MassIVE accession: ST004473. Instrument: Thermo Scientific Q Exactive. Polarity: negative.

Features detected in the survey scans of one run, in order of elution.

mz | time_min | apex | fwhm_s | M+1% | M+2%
333.092 | 2.53 | 1.4e6 | 5 | - | -
509.288 | 2.53 | 1.2e6 | 3 | - | -
265.148 | 2.53 | 1.1e6 | 7 | - | -
501.308 | 2.53 | 1.0e6 | 12 | - | -
372.248 | 2.53 | 9.7e5 | 9 | - | -
372.276 | 2.53 | 7.7e5 | 7 | - | -
453.213 | 2.53 | 7.0e5 | 6 | - | -
559.312 | 2.53 | 6.2e5 | 3 | - | -
417.994 | 2.53 | 5.8e5 | 2 | - | -
614.545 | 2.54 | 1.3e6 | 8 | - | -
136.991 | 2.54 | 1.1e6 | 5 | - | -
389.883 | 2.54 | 9.3e5 | 7 | - | -
497.312 | 2.54 | 8.9e5 | 6 | - | -
427.162 | 2.54 | 7.7e5 | 9 | - | -
397.150 | 2.54 | 7.3e5 | 10 | - | -
339.109 | 2.54 | 7.0e5 | 9 | - | -
687.579 | 2.54 | 5.8e5 | 3 | - | -
123.045 | 2.54 | 1.5e6 | 10 | - | -
455.266 | 2.54 | 1.1e6 | 12 | - | -
297.153 | 2.54 | 9.6e5 | 7 | - | -
669.164 | 2.54 | 9.5e5 | 5 | - | -
402.186 | 2.54 | 7.8e5 | 4 | - | -
269.067 | 2.54 | 6.7e5 | 12 | - | -
557.333 | 2.54 | 6.5e5 | 3 | - | -
443.265 | 2.55 | 1.4e6 | 11 | - | -
429.177 | 2.55 | 1.4e6 | 12 | - | -
511.305 | 2.55 | 1.1e6 | 4 | - | -
257.067 | 2.55 | 9.1e5 | 26 | - | -
445.281 | 2.55 | 8.8e5 | 12 | - | -
642.577 | 2.55 | 7.9e5 | 7 | - | -
333.156 | 2.55 | 7.2e5 | 2 | - | -
471.223 | 2.55 | 1.5e6 | 12 | - | -
413.255 | 2.55 | 1.4e6 | 14 | - | -
441.212 | 2.55 | 1.4e6 | 12 | - | -
497.277 | 2.55 | 1.4e6 | 8 | - | -
191.108 | 2.55 | 1.3e6 | 9 | - | -
485.239 | 2.55 | 1.3e6 | 9 | - | -
469.280 | 2.55 | 1.2e6 | 5 | - | -
367.177 | 2.55 | 1.2e6 | 11 | - | -
315.254 | 2.55 | 1.1e6 | 8 | - | -
389.996 | 2.55 | 9.6e5 | 5 | - | -
469.208 | 2.55 | 9.0e5 | 11 | - | -
515.322 | 2.55 | 8.6e5 | 5 | - | -
694.568 | 2.55 | 8.6e5 | 2 | - | -
483.224 | 2.55 | 8.5e5 | 12 | - | -
411.166 | 2.55 | 8.3e5 | 12 | - | -
295.082 | 2.55 | 7.9e5 | 3 | - | -
343.103 | 2.55 | 7.8e5 | 8 | - | -
225.150 | 2.55 | 7.5e5 | 8 | - | -
439.197 | 2.55 | 7.4e5 | 7 | - | -
211.061 | 2.55 | 7.3e5 | 10 | - | -
100.737 | 2.55 | 7.1e5 | 6 | - | -
130.944 | 2.55 | 6.6e5 | 7 | - | -
471.260 | 2.56 | 1.5e6 | 11 | - | -
429.249 | 2.56 | 1.4e6 | 13 | - | -
457.210 | 2.56 | 1.4e6 | 10 | - | -
485.277 | 2.56 | 1.3e6 | 12 | - | -
571.459 | 2.56 | 1.1e6 | 5 | - | -
415.270 | 2.56 | 1.1e6 | 12 | - | -
487.219 | 2.56 | 1.1e6 | 13 | - | -
262.621 | 2.56 | 1.1e6 | 9 | - | -
357.119 | 2.56 | 9.7e5 | 12 | - | -
353.125 | 2.56 | 9.5e5 | 12 | - | -
337.129 | 2.56 | 8.4e5 | 9 | - | -
400.205 | 2.56 | 8.0e5 | 9 | - | -
485.204 | 2.56 | 7.9e5 | 8 | - | -
666.537 | 2.56 | 7.7e5 | 3 | - | -
387.275 | 2.56 | 7.6e5 | 9 | - | -
351.145 | 2.56 | 7.1e5 | 9 | - | -
527.287 | 2.56 | 6.7e5 | 3 | - | -
497.349 | 2.56 | 6.1e5 | 2 | - | -
457.172 | 2.56 | 6.0e5 | 3 | - | -
323.151 | 2.56 | 1.4e6 | 11 | - | -
369.228 | 2.56 | 1.3e6 | 17 | - | -
415.162 | 2.56 | 1.1e6 | 12 | - | -
487.292 | 2.56 | 9.6e5 | 9 | - | -
557.443 | 2.56 | 8.8e5 | 3 | - | -
243.197 | 2.56 | 8.4e5 | 5 | - | -
323.187 | 2.56 | 6.1e5 | 2 | - | -
307.119 | 2.56 | 5.7e5 | 3 | - | -
271.083 | 2.57 | 1.5e6 | 13 | - | -
311.114 | 2.57 | 1.5e6 | 13 | - | -
353.162 | 2.57 | 1.5e6 | 14 | - | -
519.281 | 2.57 | 1.1e6 | 11 | - | -
313.094 | 2.57 | 1.0e6 | 12 | - | -
425.219 | 2.57 | 9.9e5 | 10 | - | -
441.176 | 2.57 | 7.9e5 | 12 | - | -
455.193 | 2.57 | 9.2e5 | 11 | - | -
388.704 | 2.57 | 8.8e5 | 3 | - | -
215.129 | 2.57 | 8.0e5 | 3 | - | -
309.101 | 2.57 | 7.0e5 | 7 | - | -
455.230 | 2.58 | 1.4e6 | 10 | - | -
499.254 | 2.58 | 1.1e6 | 12 | - | -
344.180 | 2.58 | 7.3e5 | 10 | - | -
342.164 | 2.58 | 4.8e5 | 2 | - | -
279.124 | 2.58 | 1.5e6 | 8 | - | -
311.187 | 2.58 | 1.3e6 | 16 | - | -
531.280 | 2.58 | 1.1e6 | 12 | - | -
289.093 | 2.58 | 1.1e6 | 13 | - | -
337.166 | 2.58 | 1.1e6 | 12 | - | -
515.250 | 2.58 | 9.4e5 | 12 | - | -
345.119 | 2.58 | 9.3e5 | 13 | - | -
503.286 | 2.58 | 8.8e5 | 13 | - | -
449.174 | 2.58 | 7.0e5 | 2 | - | -
543.281 | 2.58 | 5.9e5 | 8 | - | -
429.285 | 2.59 | 1.5e6 | 7 | - | -
501.270 | 2.59 | 1.2e6 | 13 | - | -
477.235 | 2.59 | 1.1e6 | 13 | - | -
517.266 | 2.59 | 1.1e6 | 13 | - | -
547.276 | 2.59 | 9.6e5 | 8 | - | -
418.052 | 2.59 | 8.3e5 | 4 | - | -
517.302 | 2.59 | 9.5e5 | 10 | - | -
425.182 | 2.59 | 8.5e5 | 10 | - | -
545.261 | 2.59 | 7.4e5 | 3 | - | -
483.259 | 2.59 | 5.0e5 | 3 | - | -
401.255 | 2.60 | 1.1e6 | 11 | - | -
231.051 | 2.60 | 8.3e5 | 10 | - | -
505.229 | 2.60 | 6.5e5 | 2 | - | -
333.229 | 2.60 | 1.4e6 | 5 | - | -
242.148 | 2.60 | 9.0e5 | 8 | - | -
145.051 | 2.60 | 5.8e5 | 2 | - | -
291.109 | 2.60 | 5.1e5 | 4 | - | -
309.135 | 2.61 | 9.7e5 | 11 | - | -
447.188 | 2.61 | 8.4e5 | 6 | - | -
367.140 | 2.61 | 8.1e5 | 12 | - | -
435.224 | 2.61 | 1.4e6 | 6 | - | -
363.204 | 2.61 | 1.0e6 | 8 | - | -
227.202 | 2.61 | 8.3e5 | 7 | - | -
499.219 | 2.61 | 5.0e5 | 5 | - | -
281.103 | 2.62 | 1.5e6 | 8 | - | -
416.238 | 2.62 | 9.9e5 | 6 | - | -
237.077 | 2.62 | 8.4e5 | 7 | - | -
145.014 | 2.62 | 6.6e5 | 5 | - | -
101.061 | 2.62 | 6.2e5 | 3 | - | -
403.270 | 2.62 | 1.5e6 | 5 | - | -
429.195 | 2.62 | 1.3e6 | 11 | - | -
258.106 | 2.62 | 1.2e6 | 9 | - | -
527.287 | 2.62 | 5.8e5 | 1 | - | -
263.628 | 2.63 | 1.2e6 | 8 | - | -
331.213 | 2.63 | 1.1e6 | 7 | - | -
126.905 | 2.63 | 1.0e6 | 13 | - | -
529.266 | 2.63 | 8.8e5 | 12 | - | -
529.302 | 2.63 | 6.7e5 | 10 | - | -
545.297 | 2.63 | 6.4e5 | 7 | - | -
323.114 | 2.63 | 6.0e5 | 3 | - | -
488.247 | 2.63 | 6.0e5 | 4 | - | -
395.208 | 2.63 | 5.3e5 | 3 | - | -
145.087 | 2.64 | 1.5e6 | 6 | - | -
229.181 | 2.64 | 1.3e6 | 6 | - | -
163.077 | 2.64 | 1.2e6 | 9 | - | -
416.201 | 2.64 | 1.0e6 | 8 | - | -
295.155 | 2.64 | 9.9e5 | 12 | - | -
137.097 | 2.64 | 8.2e5 | 8 | - | -
404.237 | 2.64 | 6.5e5 | 5 | - | -
111.082 | 2.64 | 6.4e5 | 5 | - | -
171.139 | 2.64 | 6.1e5 | 6 | - | -
193.087 | 2.64 | 5.9e5 | 5 | - | -
330.128 | 2.64 | 5.9e5 | 4 | - | -
493.265 | 2.64 | 5.7e5 | 3 | - | -
478.226 | 2.64 | 5.5e5 | 3 | - | -
215.129 | 2.64 | 5.4e5 | 1 | - | -
443.193 | 2.64 | 1.5e6 | 12 | - | -
371.135 | 2.64 | 1.5e6 | 12 | - | -
487.255 | 2.64 | 1.3e6 | 11 | - | -
419.193 | 2.64 | 1.2e6 | 11 | - | -
373.046 | 2.64 | 1.2e6 | 4 | - | -
373.224 | 2.64 | 1.1e6 | 12 | - | -
149.061 | 2.64 | 1.1e6 | 8 | - | -
434.321 | 2.64 | 1.0e6 | 5 | - | -
347.135 | 2.64 | 9.2e5 | 10 | - | -
113.025 | 2.64 | 8.7e5 | 9 | - | -
461.276 | 2.64 | 8.5e5 | 7 | - | -
235.098 | 2.64 | 8.0e5 | 4 | - | -
97.030 | 2.64 | 7.8e5 | 5 | - | -
459.188 | 2.64 | 6.4e5 | 6 | - | -
87.045 | 2.64 | 5.9e5 | 2 | - | -
375.239 | 2.64 | 5.8e5 | 2 | - | -
114.936 | 2.64 | 5.2e5 | 3 | - | -
125.061 | 2.65 | 1.5e6 | 7 | - | -
491.251 | 2.65 | 1.5e6 | 6 | - | -
201.113 | 2.65 | 1.4e6 | 7 | - | -
477.271 | 2.65 | 1.1e6 | 7 | - | -
346.196 | 2.65 | 8.5e5 | 4 | - | -
173.082 | 2.65 | 7.7e5 | 7 | - | -
209.082 | 2.65 | 6.7e5 | 6 | - | -
332.180 | 2.65 | 6.1e5 | 4 | - | -
230.112 | 2.65 | 5.8e5 | 3 | - | -
167.071 | 2.65 | 1.2e6 | 9 | - | -
135.045 | 2.65 | 1.2e6 | 6 | - | -
503.251 | 2.65 | 1.0e6 | 11 | - | -
328.258 | 2.65 | 9.6e5 | 6 | - | -
209.118 | 2.65 | 9.2e5 | 5 | - | -
389.036 | 2.65 | 9.0e5 | 3 | - | -
333.192 | 2.65 | 8.8e5 | 5 | - | -
383.136 | 2.65 | 7.5e5 | 12 | - | -
298.138 | 2.65 | 6.3e5 | 4 | - | -
348.175 | 2.65 | 5.1e5 | 2 | - | -
347.208 | 2.66 | 1.5e6 | 5 | - | -
389.001 | 2.66 | 1.2e6 | 2 | - | -
123.082 | 2.66 | 7.4e5 | 6 | - | -
